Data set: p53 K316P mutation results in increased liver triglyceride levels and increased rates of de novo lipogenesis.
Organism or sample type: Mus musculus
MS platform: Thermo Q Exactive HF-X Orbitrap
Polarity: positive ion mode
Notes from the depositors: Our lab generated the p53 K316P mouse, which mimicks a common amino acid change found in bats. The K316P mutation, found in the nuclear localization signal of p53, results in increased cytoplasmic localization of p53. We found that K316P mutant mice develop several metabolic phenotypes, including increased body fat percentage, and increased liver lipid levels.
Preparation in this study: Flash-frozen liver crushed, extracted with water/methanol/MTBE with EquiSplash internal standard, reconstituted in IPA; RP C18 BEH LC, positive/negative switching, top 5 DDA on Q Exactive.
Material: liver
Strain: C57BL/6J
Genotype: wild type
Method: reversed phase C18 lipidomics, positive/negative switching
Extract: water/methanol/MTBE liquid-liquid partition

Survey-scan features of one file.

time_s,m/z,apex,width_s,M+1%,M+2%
747,306.2790,3.1e6,7,-,-
747,823.6678,2.1e6,8,-,-
747,729.5435,1.9e6,9,-,-
747,1201.8649,1.7e6,60,-,-
747,343.2956,1.7e6,18,-,-
747,493.3894,1.1e6,12,-,-
748,656.5827,2.3e7,11,47,11
748,577.5198,2.0e7,18,49,-
748,383.3158,1.5e7,11,22,-
748,551.5040,1.5e7,11,35,-
748,262.2531,1.4e7,7,22,-
748,409.3316,1.1e7,8,-,-
748,687.5544,9.5e6,9,48,11
748,853.7305,8.1e6,11,59,-
748,896.7088,7.9e6,5,-,-
748,1309.1623,7.2e6,5,80,-
748,879.7430,4.9e6,27,60,-
748,1284.1491,4.8e6,5,-,-
748,628.6213,4.4e6,5,-,-
748,684.6490,3.9e6,5,-,-
748,654.6411,3.2e6,15,57,-
748,703.5296,3.0e6,5,-,-
748,832.5849,2.6e6,9,58,-
748,1030.7813,2.4e6,9,-,-
748,677.5108,2.3e6,7,-,-
748,280.2636,2.0e6,5,-,-
748,680.6650,2.0e6,4,-,-
748,734.5691,1.9e6,9,61,-
748,1320.2398,1.9e6,5,-,-
748,522.5977,1.1e6,22,-,-
748,283.2635,9.8e5,18,-,-
750,1456.2878,9.0e6,5,-,-
750,661.5387,6.4e6,12,54,-
750,909.7143,5.0e6,8,-,-
750,1649.3739,4.8e6,5,90,-
750,894.7252,4.7e6,8,-,-
750,746.6307,3.9e6,8,54,-
750,980.2800,3.8e6,7,92,73
750,904.7542,1.8e6,22,-,-
750,756.5546,1.8e6,9,-,-
750,804.5534,1.4e6,22,-,-
750,580.5379,1.3e6,22,-,-
750,467.3741,1.1e6,13,-,-
750,332.3315,1.0e6,24,-,-
750,593.5980,9.1e5,11,-,-
750,465.3945,8.3e5,7,-,-
751,614.6235,2.3e7,7,47,17
751,850.6540,2.3e7,5,50,-
751,784.6454,1.7e7,5,56,-
751,789.5996,8.9e6,5,52,28
751,1646.3707,8.2e6,5,111,-
751,832.6787,5.9e6,5,55,-
751,828.6467,5.2e6,5,-,-
751,858.6923,4.7e6,7,49,-
751,938.7249,4.5e6,12,58,-
751,687.6275,3.6e6,7,48,-
751,602.6237,3.6e6,5,-,-
751,773.6558,3.3e6,7,-,-
751,1202.8643,2.5e6,31,62,-
751,848.7708,1.4e6,26,-,-
751,898.7900,1.3e6,22,-,-
751,329.1676,1.3e6,18,-,-
751,899.7968,1.3e6,5,-,-
751,901.8067,1.2e6,25,-,-
752,650.6452,2.7e7,7,46,11
752,1176.8587,2.4e7,5,76,29
752,608.6713,1.3e7,7,47,-
752,713.5696,6.7e6,9,46,-
752,810.6605,3.9e6,8,57,-
752,739.5869,2.0e6,11,-,-
752,740.5236,1.2e6,22,-,-
752,547.4728,1.1e6,8,-,-
752,412.3504,1.0e6,11,-,-
754,672.6268,2.3e7,5,50,-
754,1590.4435,2.3e6,5,151,-
754,943.6794,1.3e6,9,67,-
754,841.6318,1.2e6,11,-,-
754,850.7865,1.0e6,19,-,-
754,620.5327,1.0e6,7,-,-
754,641.5124,8.4e5,16,-,-
755,227.1797,1.9e7,7,17,-
755,1071.9096,1.8e7,7,85,33
755,525.4672,1.5e7,8,38,-
755,214.1720,1.1e7,7,17,-
755,663.4541,7.6e6,12,50,-
755,200.1518,7.6e6,7,-,-
755,239.1798,7.4e6,7,-,-
755,254.2031,7.2e6,8,24,-
755,840.7021,6.4e6,5,-,-
755,211.1485,5.8e6,7,-,-
755,241.1954,5.1e6,7,-,-
755,861.7433,4.6e6,8,69,28
755,793.6863,4.4e6,5,-,-
755,226.1720,3.6e6,7,-,-
755,225.1642,2.8e6,5,-,-
755,820.7293,2.8e6,5,-,-
755,215.1801,2.4e6,5,-,-
755,547.4494,2.1e6,5,-,-
755,740.6760,2.0e6,25,58,-
755,200.1564,1.8e6,5,-,-
